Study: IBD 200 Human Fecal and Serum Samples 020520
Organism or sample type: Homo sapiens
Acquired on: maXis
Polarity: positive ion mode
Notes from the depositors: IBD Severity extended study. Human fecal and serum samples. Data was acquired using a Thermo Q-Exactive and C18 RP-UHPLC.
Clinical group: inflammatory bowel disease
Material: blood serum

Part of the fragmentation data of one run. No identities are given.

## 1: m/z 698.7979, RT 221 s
Ion m/z: 120.0806, 121.0835, 159.0778, 177.0868, 178.0901, 207.1112, 217.0962, 235.1068, 240.1344, 268.1295, 306.1418, 324.1541, 325.1553, 337.1522, 354.1767, 382.1719, 439.1991, 497.1986, 498.1977, 523.2112, 537.2095, 610.7473, 611.2420, 645.2559, 645.7493, 646.2451, 654.2608, 654.7606
INTENSITY: 542, 56, 34, 1000, 72, 52, 36, 141, 53, 67, 33, 300, 56, 36, 33, 144, 29, 110, 35, 29, 30, 67, 157, 29, 33, 31, 53, 53

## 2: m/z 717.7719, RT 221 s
Ion m/z: 120.0808, 177.0883, 178.0906, 235.1075, 324.1552, 469.6709, 470.1654, 527.1766, 584.1998, 615.7238, 629.7197, 659.7273, 673.2320, 673.7377, 674.2346, 682.2441, 682.7430, 683.2488, 683.7512, 695.2515, 702.7779, 708.7546, 709.2517, 709.7504, 710.2553, 710.7640, 711.2762, 711.7643
INTENSITY: 372, 327, 130, 155, 217, 428, 394, 154, 137, 268, 138, 123, 206, 245, 248, 1000, 418, 431, 207, 196, 139, 409, 701, 374, 224, 236, 172, 129

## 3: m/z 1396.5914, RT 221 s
Ion m/z: 657.2864, 658.2971, 740.2796, 741.2812, 786.3197, 869.3281, 870.3298, 926.3445, 927.3387, 1045.4226, 1046.4186, 1073.4161, 1074.4231, 1075.4174, 1129.4521, 1130.4458, 1220.4917, 1221.4912, 1222.5111, 1223.4974, 1289.5139, 1291.5093, 1307.5125, 1308.5275, 1309.5287, 1378.5507, 1379.5428, 1380.5457
INTENSITY: 340, 98, 152, 57, 103, 356, 133, 196, 93, 154, 70, 1000, 552, 177, 56, 68, 806, 505, 139, 73, 47, 51, 291, 219, 73, 84, 113, 96

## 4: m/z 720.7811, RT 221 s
Ion m/z: 177.0871, 673.7355, 682.2434, 682.7414, 709.2506, 709.7549, 717.7606, 718.2611, 718.7621, 719.2620
INTENSITY: 22, 21, 42, 38, 42, 25, 1000, 876, 419, 143

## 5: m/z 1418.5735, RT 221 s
Ion m/z: 740.2872, 926.3411, 1073.4097, 1074.4154, 1203.2493, 1220.5026, 1397.5754, 1398.5526, 1415.5601, 1416.0521, 1416.5533
INTENSITY: 454, 423, 541, 296, 311, 607, 505, 301, 372, 1000, 1000

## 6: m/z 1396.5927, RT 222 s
Ion m/z: 611.2531, 657.2879, 658.2923, 740.2946, 741.2867, 786.3352, 869.3289, 870.3282, 871.3209, 926.3423, 927.3438, 1046.4215, 1073.4187, 1074.4114, 1075.4172, 1076.4320, 1129.4348, 1130.4445, 1220.4833, 1221.4854, 1222.4846, 1290.5181, 1307.5160, 1308.5175, 1309.5262, 1378.5654, 1379.5481, 1380.5437
INTENSITY: 69, 412, 114, 157, 172, 105, 376, 187, 185, 228, 198, 119, 1000, 622, 241, 96, 76, 106, 719, 616, 162, 117, 336, 139, 177, 108, 205, 111

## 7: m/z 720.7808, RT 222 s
Ion m/z: 120.0797, 177.0871, 469.6634, 497.1956, 527.1851, 584.6913, 585.1926, 673.7247, 682.2390, 682.7382, 709.2487, 709.7491, 717.7603, 718.2594, 718.7608, 719.2613
INTENSITY: 28, 34, 33, 22, 47, 30, 24, 20, 49, 49, 58, 28, 943, 1000, 438, 222

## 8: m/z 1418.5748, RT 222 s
Ion m/z: 1416.4877
INTENSITY: 1000

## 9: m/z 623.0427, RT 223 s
Ion m/z: 269.9370, 331.9535, 351.9596, 393.9711, 413.9740, 415.9721, 455.9862, 457.9825, 475.9928, 477.9897, 478.9854, 540.0071, 541.0088, 558.0153, 559.0187
INTENSITY: 72, 55, 53, 199, 118, 95, 116, 56, 203, 368, 51, 1000, 146, 343, 54

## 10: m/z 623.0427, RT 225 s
Ion m/z: 289.9410, 331.9558, 351.9599, 393.9714, 413.9786, 415.9745, 455.9872, 457.9816, 475.9947, 477.9878, 540.0068, 541.0110, 558.0157, 559.0195
INTENSITY: 58, 48, 77, 178, 122, 142, 200, 49, 221, 389, 1000, 139, 323, 72

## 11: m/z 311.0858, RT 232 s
Ion m/z: 65.0397, 80.0498, 92.0499, 93.0550, 99.0562, 108.0443, 109.0477, 110.0597, 127.0485, 141.0531, 154.0596, 155.0680, 156.0106, 156.0764, 157.0450, 157.0803, 173.0586, 201.0753, 218.0215, 230.0810, 245.1029
INTENSITY: 46, 38, 316, 25, 25, 687, 65, 26, 95, 91, 178, 86, 227, 1000, 27, 73, 143, 20, 38, 45, 67

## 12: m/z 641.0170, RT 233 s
Ion m/z: 226.9515, 333.0634, 334.0782, 602.0236
INTENSITY: 76, 1000, 103, 215

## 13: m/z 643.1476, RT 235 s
Ion m/z: 311.0830, 333.0636, 334.0645, 367.0369, 603.0212
INTENSITY: 44, 1000, 157, 41, 41

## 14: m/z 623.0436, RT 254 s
Ion m/z: 289.9417, 331.9547, 351.9600, 353.9562, 373.9679, 393.9697, 395.9695, 413.9741, 415.9722, 455.9903, 457.9911, 475.9945, 477.9885, 478.9918, 540.0067, 541.0110, 558.0144, 559.0165
INTENSITY: 54, 99, 65, 50, 39, 146, 41, 140, 115, 182, 43, 182, 354, 71, 1000, 123, 209, 39

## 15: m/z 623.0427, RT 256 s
Ion m/z: 289.9442, 331.9525, 351.9583, 393.9678, 413.9774, 415.9727, 455.9852, 457.9824, 475.9939, 477.9886, 540.0062, 541.0076, 558.0204
INTENSITY: 50, 84, 56, 102, 94, 108, 131, 51, 179, 297, 1000, 119, 279

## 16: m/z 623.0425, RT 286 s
Ion m/z: 331.9506, 351.9582, 393.9712, 413.9738, 415.9709, 455.9878, 457.9816, 475.9944, 477.9897, 540.0063, 541.0073, 558.0169
INTENSITY: 89, 95, 172, 125, 106, 165, 74, 169, 343, 1000, 98, 310

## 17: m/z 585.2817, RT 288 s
Ion m/z: 174.0902, 225.1008, 226.0903, 227.1186, 241.1344, 267.1131, 270.0990, 271.1372, 282.1115, 285.1231, 286.1272, 287.1375, 288.1423, 299.1378, 300.1433, 301.1530, 456.1910, 490.2173, 495.2162, 496.2225, 508.2213, 509.2204, 532.2209, 550.2339, 551.2419, 568.2451, 569.2436, 570.2444
INTENSITY: 34, 38, 33, 34, 35, 180, 41, 37, 135, 614, 160, 387, 77, 1000, 314, 127, 35, 59, 79, 50, 41, 44, 34, 55, 43, 513, 207, 47

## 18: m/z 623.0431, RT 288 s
Ion m/z: 125.9890, 329.9553, 331.9485, 351.9631, 373.9672, 393.9703, 413.9799, 415.9691, 455.9886, 457.9851, 475.9936, 477.9893, 540.0045, 541.0118, 558.0151
INTENSITY: 55, 48, 71, 79, 60, 189, 103, 135, 159, 54, 210, 289, 1000, 103, 312

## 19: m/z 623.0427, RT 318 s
Ion m/z: 289.9430, 291.9391, 329.9621, 331.9500, 351.9639, 353.9560, 393.9707, 413.9771, 415.9696, 455.9867, 457.9850, 475.9939, 477.9897, 540.0065, 541.0088, 558.0177, 559.0166
INTENSITY: 59, 53, 46, 76, 64, 50, 195, 77, 140, 191, 70, 228, 355, 1000, 89, 321, 45

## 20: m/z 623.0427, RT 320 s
Ion m/z: 331.9543, 333.9486, 353.9575, 393.9702, 413.9772, 415.9729, 455.9854, 457.9829, 475.9951, 477.9906, 478.9896, 540.0053, 541.0093, 558.0184
INTENSITY: 97, 50, 57, 233, 100, 187, 150, 55, 200, 418, 56, 1000, 95, 377

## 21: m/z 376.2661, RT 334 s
Ion m/z: 57.0726, 102.0877, 107.0589, 125.0709, 126.0549, 127.0514, 134.0723, 191.1197, 208.1442, 209.1277, 210.1323, 218.1275, 219.1141, 260.1556, 274.1880, 275.1755, 276.1822, 289.9463, 292.2010, 293.1901, 294.1878, 302.1869, 303.1898, 343.2281, 358.2455, 359.2530
INTENSITY: 39, 22, 27, 195, 194, 26, 28, 41, 183, 774, 85, 420, 128, 20, 93, 466, 130, 21, 1000, 392, 75, 908, 123, 98, 64, 32

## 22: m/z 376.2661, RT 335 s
Ion m/z: 57.0699, 124.0865, 125.0710, 126.0551, 135.0530, 191.1160, 192.0995, 208.1437, 209.1277, 210.1309, 211.1305, 218.1285, 219.1142, 260.1525, 274.1909, 275.1754, 276.1792, 292.2014, 293.1877, 294.1895, 302.1859, 303.1920, 304.1902, 343.2221, 358.2471
INTENSITY: 50, 37, 236, 160, 24, 84, 22, 260, 787, 112, 26, 425, 111, 37, 59, 457, 148, 882, 430, 109, 1000, 142, 24, 31, 94

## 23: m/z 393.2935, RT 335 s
Ion m/z: 180.9285, 209.1287, 210.1288, 218.1299, 292.2062, 302.1909, 303.1862, 376.2564, 377.2618, 378.2734, 379.3082
INTENSITY: 77, 85, 70, 93, 181, 248, 64, 1000, 283, 69, 75

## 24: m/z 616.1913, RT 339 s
Ion m/z: 310.9251, 393.9747, 415.9622, 455.9879, 457.9872, 475.9969, 477.9887, 540.0059, 557.1597, 558.1582
INTENSITY: 199, 208, 190, 266, 181, 230, 656, 1000, 471, 208

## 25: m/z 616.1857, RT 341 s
Ion m/z: 131.0026, 244.9476, 477.9850, 494.0055, 539.9996
INTENSITY: 299, 271, 983, 275, 1000

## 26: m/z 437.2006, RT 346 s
Ion m/z: 64.9790, 169.9850, 186.9225, 303.1216
INTENSITY: 602, 667, 537, 1000

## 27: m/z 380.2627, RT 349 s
Ion m/z: 81.0590, 82.0645, 95.0871, 96.0803, 262.2550, 264.2684, 265.2693, 311.1832
INTENSITY: 39, 205, 61, 56, 37, 1000, 141, 37

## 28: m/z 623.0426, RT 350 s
Ion m/z: 125.9933, 269.9401, 331.9527, 351.9558, 353.9557, 393.9708, 395.9709, 413.9760, 415.9733, 455.9891, 457.9818, 475.9942, 476.9967, 477.9890, 478.9978, 540.0066, 541.0090, 558.0171, 559.0209
INTENSITY: 43, 52, 104, 59, 38, 152, 38, 124, 143, 173, 54, 179, 45, 311, 43, 1000, 144, 302, 37

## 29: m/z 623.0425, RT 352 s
Ion m/z: 289.9441, 331.9558, 351.9606, 393.9693, 413.9769, 415.9701, 455.9859, 457.9836, 475.9934, 477.9897, 478.9820, 540.0057, 541.0078, 558.0167
INTENSITY: 77, 98, 89, 231, 126, 159, 150, 79, 232, 429, 52, 1000, 88, 382

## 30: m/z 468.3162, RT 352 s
Ion m/z: 86.0956, 104.1065, 125.0000, 166.0619, 184.0733, 185.0754, 228.9273, 259.0560, 285.2418, 468.3113
INTENSITY: 113, 224, 144, 49, 1000, 73, 49, 44, 67, 96
